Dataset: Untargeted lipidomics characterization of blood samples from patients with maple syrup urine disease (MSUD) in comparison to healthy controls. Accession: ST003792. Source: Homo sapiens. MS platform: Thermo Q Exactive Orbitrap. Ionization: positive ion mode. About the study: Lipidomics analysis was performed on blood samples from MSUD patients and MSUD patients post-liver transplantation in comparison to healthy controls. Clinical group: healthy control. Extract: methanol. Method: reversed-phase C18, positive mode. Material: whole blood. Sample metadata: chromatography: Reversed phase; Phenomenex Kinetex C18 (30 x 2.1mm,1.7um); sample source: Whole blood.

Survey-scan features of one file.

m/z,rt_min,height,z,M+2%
373.2352,1.18,2.3e4,-,-
417.3368,1.18,2.3e4,-,-
253.1436,1.18,1.4e4,-,-
360.2567,1.21,3.6e5,1,-
428.2773,1.21,2.6e5,-,-
313.2738,1.21,2.2e5,1,-
417.2782,1.21,1.5e5,1,-
520.2808,1.21,1.4e5,-,-
411.2509,1.21,1.1e5,-,-
410.2658,1.21,8.2e4,1,-
433.2329,1.21,5.4e4,-,-
606.2963,1.21,5.0e4,-,-
173.0784,1.21,2.8e4,-,-
227.1063,1.21,2.6e4,-,-
325.2738,1.21,2.4e4,-,-
156.1497,1.21,2.3e4,-,-
244.1542,1.21,2.0e4,-,-
805.5060,1.21,1.6e4,-,-
154.0864,1.21,1.5e4,-,-
582.2955,1.23,3.7e5,1,-
566.3218,1.23,2.5e5,1,-
462.2981,1.23,2.0e5,1,-
412.3420,1.23,1.8e5,1,-
152.0475,1.23,1.2e5,-,-
339.2895,1.23,1.0e5,-,-
361.2737,1.23,9.4e4,-,-
194.1177,1.23,8.2e4,-,-
274.2740,1.23,8.1e4,-,-
546.2804,1.23,6.7e4,-,-
337.2736,1.23,4.1e4,-,-
342.2462,1.23,4.1e4,-,-
562.2543,1.23,2.9e4,-,-
307.2632,1.23,2.2e4,-,-
848.5624,1.23,2.1e4,-,-
413.3049,1.23,2.1e4,-,-
136.1123,1.23,1.8e4,-,-
554.1762,1.23,1.6e4,-,-
283.2016,1.23,1.5e4,-,-
578.3930,1.25,4.0e5,-,-
668.3767,1.25,2.4e5,-,-
622.3351,1.25,7.8e4,-,-
1181.5906,1.25,6.3e4,1,54
210.1005,1.25,4.7e4,-,-
176.1395,1.25,4.2e4,-,-
154.0445,1.25,3.9e4,-,-
1189.5954,1.25,3.8e4,-,-
590.4263,1.25,3.5e4,-,-
844.5327,1.25,3.3e4,-,-
399.2674,1.25,3.2e4,-,-
188.1283,1.25,2.4e4,-,-
152.1435,1.25,2.3e4,-,-
335.2579,1.25,1.9e4,-,-
198.1490,1.25,1.9e4,-,-
699.2560,1.25,1.4e4,-,-
196.1263,1.25,1.4e4,-,-
440.2772,1.27,3.2e5,-,-
524.2752,1.27,2.2e5,1,-
512.2984,1.27,2.1e5,1,-
540.2487,1.27,1.2e5,-,-
333.2426,1.27,7.5e4,-,-
508.3036,1.27,4.4e4,-,-
178.1228,1.27,3.8e4,-,-
186.0796,1.27,3.8e4,-,-
342.2637,1.27,3.7e4,-,-
1191.6112,1.27,3.4e4,1,-
297.0824,1.27,3.4e4,-,-
370.2951,1.27,2.4e4,-,-
335.1255,1.27,2.4e4,-,-
302.1963,1.27,2.3e4,-,-
277.1284,1.27,1.9e4,-,-
514.3775,1.27,1.9e4,-,-
214.2531,1.27,1.8e4,-,-
360.1806,1.27,1.8e4,-,-
316.2122,1.27,1.6e4,-,-
246.2429,1.27,1.4e4,-,-
1165.5963,1.29,3.1e5,1,35
332.3311,1.29,1.4e5,1,-
419.2556,1.29,9.3e4,-,-
569.3229,1.29,8.5e4,2,-
500.2747,1.29,8.1e4,-,-
437.2666,1.29,7.8e4,-,-
1111.6232,1.29,4.7e4,1,-
556.3155,1.29,3.2e4,-,-
343.1540,1.29,2.7e4,-,-
546.3995,1.29,2.4e4,-,-
1209.6212,1.29,1.8e4,-,-
179.1068,1.29,1.5e4,-,-
450.3577,1.31,3.4e5,-,-
570.3555,1.31,2.4e5,1,-
508.3402,1.31,1.5e5,1,-
568.3148,1.31,1.1e5,-,-
1135.6248,1.31,9.1e4,-,-
1137.6378,1.31,8.6e4,1,-
443.2935,1.31,5.7e4,-,-
694.4279,1.31,4.7e4,-,-
480.3450,1.31,3.1e4,-,-
692.4138,1.31,2.5e4,-,-
458.3481,1.31,2.3e4,-,-
232.1545,1.31,1.9e4,-,-
829.5047,1.31,1.5e4,-,-
422.3237,1.34,2.0e5,-,-
386.2724,1.34,8.5e4,-,-
644.4938,1.34,6.0e4,-,-
650.3663,1.34,4.1e4,-,-
311.2579,1.34,2.2e4,-,-
368.2642,1.34,2.1e4,-,-
806.5162,1.34,1.8e4,-,-
267.1719,1.36,1.3e5,1,-
556.4409,1.36,7.7e4,-,-
600.4680,1.36,7.2e4,-,-
246.1701,1.36,3.1e4,-,-
256.1759,1.36,2.1e4,-,-
231.1592,1.36,2.1e4,-,-
804.5363,1.36,2.0e4,-,-
199.1330,1.36,1.7e4,-,-
308.0909,1.38,1.0e5,-,-
374.2721,1.38,6.3e4,-,-
399.3578,1.38,4.9e4,-,-
354.2763,1.38,3.4e4,-,-
196.1334,1.38,1.8e4,-,-
650.4026,1.40,2.4e5,1,-
314.2767,1.40,1.1e5,-,-
1093.5729,1.40,1.1e5,1,-
1193.6273,1.40,1.0e5,-,-
561.3243,1.40,9.8e4,2,-
512.4157,1.40,8.0e4,-,-
1119.5860,1.40,6.6e4,-,-
281.2475,1.40,5.6e4,-,-
328.3210,1.40,3.9e4,-,-
293.1955,1.40,3.7e4,-,-
706.4283,1.40,2.5e4,-,-
229.1438,1.40,2.5e4,-,-
478.3290,1.42,3.5e5,-,-
282.2789,1.42,2.9e5,-,-
300.2895,1.42,2.8e5,1,-
448.3389,1.42,2.7e5,-,-
184.0732,1.42,2.4e5,-,-
600.3250,1.42,2.1e5,-,-
424.2816,1.42,1.5e5,-,-
668.3756,1.42,9.7e4,-,-
666.3603,1.42,8.9e4,-,-
468.3896,1.42,6.9e4,-,-
258.2790,1.42,6.4e4,-,-
932.5120,1.42,5.4e4,-,-
281.2948,1.42,4.3e4,-,-
878.6401,1.42,4.1e4,-,-
138.1278,1.42,3.4e4,-,-
137.0961,1.42,3.1e4,-,-
246.1372,1.42,2.9e4,-,-
167.1068,1.42,2.7e4,-,-
415.3205,1.44,2.9e5,-,-
421.2707,1.44,2.6e5,-,-
354.2999,1.44,1.3e5,-,-
790.5877,1.44,9.9e4,-,-
648.3849,1.44,7.1e4,-,-
1121.6446,1.44,6.1e4,1,-
834.6145,1.44,5.3e4,-,-
403.2325,1.44,4.5e4,-,-
213.1597,1.44,4.3e4,-,-
245.1414,1.44,3.8e4,-,-
662.3661,1.44,3.5e4,-,-
369.1247,1.44,3.0e4,-,-
230.1753,1.44,2.7e4,-,-
205.0861,1.44,2.7e4,-,-
139.0948,1.44,2.6e4,-,-
149.0599,1.44,2.6e4,-,-
420.3190,1.44,2.3e4,-,-
540.3295,1.46,3.4e5,-,-
492.2488,1.46,2.5e5,-,-
538.3139,1.46,2.1e5,-,-
702.5358,1.46,1.9e5,-,-
734.2503,1.46,1.7e5,1,-
746.5612,1.46,1.7e5,1,-
674.2298,1.46,1.7e5,1,-
473.3735,1.46,1.5e5,-,-
284.3310,1.46,1.5e5,-,-
1079.5928,1.46,1.3e5,1,-
424.3631,1.46,7.9e4,-,-
556.4591,1.46,7.8e4,-,-
722.4586,1.46,6.0e4,1,-
399.2507,1.46,4.5e4,-,-
536.1655,1.46,4.3e4,-,-
261.1806,1.46,3.0e4,-,-
290.2689,1.46,2.8e4,-,-
286.2378,1.46,2.4e4,-,-
638.3660,1.48,3.8e5,1,-
339.2893,1.48,3.4e5,1,-
402.3577,1.48,2.5e5,1,-
658.5096,1.48,2.0e5,1,-
1137.5241,1.48,1.7e5,1,-
682.3916,1.48,1.1e5,-,-
373.3227,1.48,3.3e4,-,-
223.1694,1.48,3.0e4,-,-
521.4200,1.51,2.1e5,1,-
302.3052,1.51,1.7e5,-,-
539.4304,1.51,1.2e5,-,-
326.3780,1.51,1.1e5,-,-
636.3867,1.51,1.1e5,-,-
708.4076,1.51,8.8e4,-,-
293.2473,1.51,8.7e4,-,-
